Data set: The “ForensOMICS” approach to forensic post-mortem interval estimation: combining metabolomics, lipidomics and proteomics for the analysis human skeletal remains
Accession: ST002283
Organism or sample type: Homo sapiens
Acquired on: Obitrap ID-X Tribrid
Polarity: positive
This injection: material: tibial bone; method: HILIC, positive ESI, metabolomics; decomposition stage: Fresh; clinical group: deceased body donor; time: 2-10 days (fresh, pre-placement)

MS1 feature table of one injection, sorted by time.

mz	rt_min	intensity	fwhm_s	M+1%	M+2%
469.862	0.22	5.0e4	12	-	-
173.459	0.23	2.2e5	4	-	-
655.078	0.23	4.2e4	3	-	-
656.786	0.27	4.0e4	5	-	-
800.558	0.37	7.7e4	6	-	-
629.468	0.37	4.1e4	3	-	-
596.376	0.41	7.9e4	9	-	-
709.513	0.41	5.1e4	15	-	-
797.495	0.42	7.1e4	3	-	-
284.206	0.42	5.0e4	8	-	-
887.606	0.42	4.4e4	4	-	-
680.804	0.42	4.2e4	9	-	-
173.459	0.43	1.1e5	4	-	-
534.387	0.43	8.8e4	4	-	-
580.928	0.48	4.1e4	6	-	-
880.112	0.53	7.3e4	7	-	-
753.469	0.64	1.3e5	6	-	-
799.554	0.64	1.2e5	7	-	-
708.509	0.64	1.2e5	9	-	-
582.035	0.64	8.8e4	10	-	-
524.707	0.64	7.2e4	5	-	-
328.232	0.64	6.6e4	7	-	-
732.459	0.64	5.5e4	18	-	-
528.906	0.64	4.6e4	13	-	-
887.606	0.64	4.5e4	2	-	-
863.535	0.64	4.1e4	19	80	-
844.584	0.64	4.1e4	5	-	-
439.381	0.64	3.9e4	3	-	-
173.462	0.81	8.5e4	6	-	-
627.435	0.81	5.3e4	5	-	-
793.062	0.84	5.8e4	31	-	-
836.085	0.85	1.4e5	34	27	-
494.318	0.85	5.1e4	4	-	-
841.521	0.85	4.9e4	16	-	-
173.459	0.86	2.0e5	3	-	-
901.622	0.86	6.9e4	4	-	-
624.956	0.86	6.4e4	8	-	-
464.298	0.86	5.8e4	12	-	-
865.594	0.86	5.2e4	12	-	-
888.108	0.86	4.9e4	8	-	-
946.149	0.86	4.2e4	9	-	-
754.472	0.86	4.2e4	6	-	-
146.980	0.87	2.2e5	52	-	-
666.129	0.87	5.8e4	6	-	-
519.376	0.87	5.7e4	6	-	-
745.584	0.87	4.3e4	8	-	-
666.420	0.88	7.7e4	3	-	-
607.093	0.89	1.1e5	8	-	-
625.726	0.89	7.1e4	3	-	-
709.443	0.92	1.5e5	26	-	-
599.880	0.92	7.0e4	8	-	-
844.082	0.92	6.1e4	26	-	-
612.759	0.92	5.4e4	8	-	-
569.067	0.92	5.2e4	11	-	-
415.253	0.92	4.2e4	4	-	-
924.638	0.92	4.0e4	4	-	-
607.762	0.93	6.3e4	12	-	-
902.625	0.93	5.3e4	7	-	-
627.100	0.95	4.0e4	28	-	-
479.308	0.98	8.2e4	13	-	-
598.084	1.00	6.8e4	14	61	-
626.062	1.01	5.6e4	3	-	-
173.459	1.05	1.9e5	6	-	-
379.249	1.05	4.0e4	10	-	-
227.127	1.07	4.3e4	8	-	-
640.402	1.18	4.8e4	10	-	-
721.505	1.21	1.3e5	2	-	-
687.932	1.21	1.2e5	11	-	-
614.482	1.21	6.4e4	8	-	-
842.022	1.21	6.1e4	6	-	-
680.805	1.21	4.6e4	5	-	-
240.180	1.21	4.4e4	6	-	-
349.183	1.21	4.3e4	5	-	-
700.425	1.21	4.2e4	5	-	-
422.384	1.21	4.0e4	6	-	-
173.460	1.24	2.7e5	4	-	-
145.097	1.27	2.7e5	21	-	-
583.743	1.27	4.0e4	9	-	-
844.582	1.27	3.9e4	4	-	-
644.407	1.31	4.3e4	9	-	-
173.458	1.33	1.0e5	2	-	-
583.743	1.47	4.1e4	10	-	-
173.458	1.48	1.0e5	3	-	-
464.299	1.48	4.8e4	10	-	-
597.045	1.51	5.6e4	10	-	-
494.811	1.53	2.0e5	2	-	-
471.795	1.53	8.5e4	3	-	-
512.821	1.53	4.1e4	4	-	-
491.291	1.58	4.6e4	3	-	-
707.492	1.60	1.1e5	5	-	-
583.074	1.60	9.5e4	2	-	-
701.407	1.60	8.3e4	5	-	-
835.235	1.60	6.8e4	3	-	-
636.444	1.60	6.6e4	5	-	-
852.247	1.60	5.4e4	2	-	-
126.057	1.60	5.3e4	5	-	-
850.247	1.60	4.7e4	3	-	-
226.179	1.60	4.6e4	3	-	-
305.156	1.60	4.5e4	2	-	-
132.759	1.60	4.1e4	2	-	-
543.338	1.60	4.1e4	10	-	-
686.199	1.61	2.7e5	5	42	-
758.219	1.61	2.7e5	5	68	53
832.238	1.61	1.5e5	6	70	57
906.256	1.61	1.1e5	4	-	-
706.492	1.61	1.1e5	7	-	-
709.378	1.61	7.5e4	6	-	-
752.404	1.62	2.5e5	6	62	-
981.276	1.62	7.9e4	4	77	-
980.274	1.62	7.8e4	5	-	-
908.252	1.62	6.3e4	5	-	-
751.521	1.62	4.5e4	5	-	-
607.387	1.63	1.4e5	6	-	-
890.776	1.63	9.7e4	3	-	-
149.324	1.63	8.6e4	4	-	-
149.213	1.63	8.2e4	4	-	-
149.328	1.63	7.8e4	4	-	-
149.217	1.63	6.7e4	4	-	-
165.865	1.63	6.5e4	5	-	-
776.229	1.63	6.0e4	4	-	-
165.862	1.63	5.0e4	5	-	-
492.322	1.64	1.7e5	6	-	-
782.646	1.64	1.3e5	5	49	71
808.663	1.64	1.0e5	5	70	-
702.212	1.64	7.9e4	5	47	-
624.415	1.64	6.9e4	3	-	-
170.122	1.64	6.3e4	6	-	-
702.409	1.64	6.1e4	5	-	-
124.039	1.64	6.1e4	2	-	-
170.118	1.64	5.9e4	4	-	-
682.544	1.65	2.6e5	4	31	-
624.539	1.65	2.5e5	5	-	-
644.489	1.65	2.3e5	5	-	-
726.570	1.65	2.0e5	6	-	-
522.435	1.65	1.6e5	5	-	-
638.518	1.65	1.5e5	5	-	-
736.540	1.65	1.4e5	6	65	-
580.476	1.65	1.2e5	3	-	-
594.492	1.65	1.2e5	3	-	-
475.296	1.65	1.2e5	7	-	-
858.686	1.65	1.1e5	6	-	-
628.193	1.65	1.1e5	4	-	-
624.502	1.65	1.1e5	3	-	-
682.579	1.65	1.0e5	3	-	-
567.025	1.65	1.0e5	3	-	-
550.466	1.65	9.7e4	4	-	-
839.623	1.65	9.0e4	5	-	-
828.675	1.65	8.3e4	2	-	-
371.101	1.65	8.1e4	5	-	-
631.493	1.65	8.1e4	5	-	-
810.602	1.65	8.0e4	3	-	-
536.451	1.65	7.9e4	5	-	-
548.425	1.65	7.8e4	2	-	-
531.369	1.65	6.8e4	3	-	-
897.664	1.65	6.7e4	3	-	-
523.474	1.65	6.2e4	5	-	-
762.555	1.65	5.1e4	3	-	-
824.657	1.65	5.0e4	3	-	-
757.621	1.66	2.2e5	5	-	-
770.634	1.66	1.8e5	5	-	-
567.501	1.66	1.6e5	6	-	-
814.659	1.66	1.5e5	5	-	-
473.317	1.66	1.3e5	5	-	-
554.174	1.66	7.8e4	3	-	-
536.486	1.66	7.1e4	5	-	-
464.395	1.66	5.6e4	3	-	-
371.315	1.68	7.0e4	5	-	-
312.325	1.68	6.9e4	5	-	-
508.420	1.68	6.4e4	4	-	-
770.596	1.69	2.9e5	4	-	-
403.232	1.69	2.8e5	3	-	-
844.669	1.69	2.8e5	7	45	-
698.539	1.69	2.6e5	2	-	-
858.648	1.69	2.4e5	7	61	-
522.471	1.69	2.4e5	4	-	-
742.565	1.69	2.4e5	7	-	-
716.525	1.69	2.0e5	5	-	-
389.362	1.69	1.9e5	5	-	-
478.445	1.69	1.8e5	3	-	-
888.695	1.69	1.8e5	10	46	-
726.607	1.69	1.7e5	4	-	-
874.681	1.69	1.7e5	5	-	-
654.514	1.69	1.6e5	10	39	-
625.542	1.69	1.6e5	3	-	-
580.513	1.69	1.5e5	5	-	-
149.023	1.69	1.5e5	14	-	-
903.677	1.69	1.5e5	5	-	-
566.460	1.69	1.4e5	5	-	-
369.125	1.69	1.3e5	5	-	-
455.370	1.69	1.2e5	5	-	-
746.481	1.69	1.2e5	2	-	-
932.722	1.69	1.2e5	5	-	-
565.565	1.69	1.1e5	4	-	-
478.410	1.69	1.1e5	5	-	-
329.158	1.69	1.1e5	4	-	-
477.413	1.69	1.0e5	3	-	-
270.278	1.69	1.0e5	4	-	-
859.689	1.69	1.0e5	3	-	-
406.388	1.69	9.8e4	3	-	-
537.534	1.69	9.1e4	5	-	-
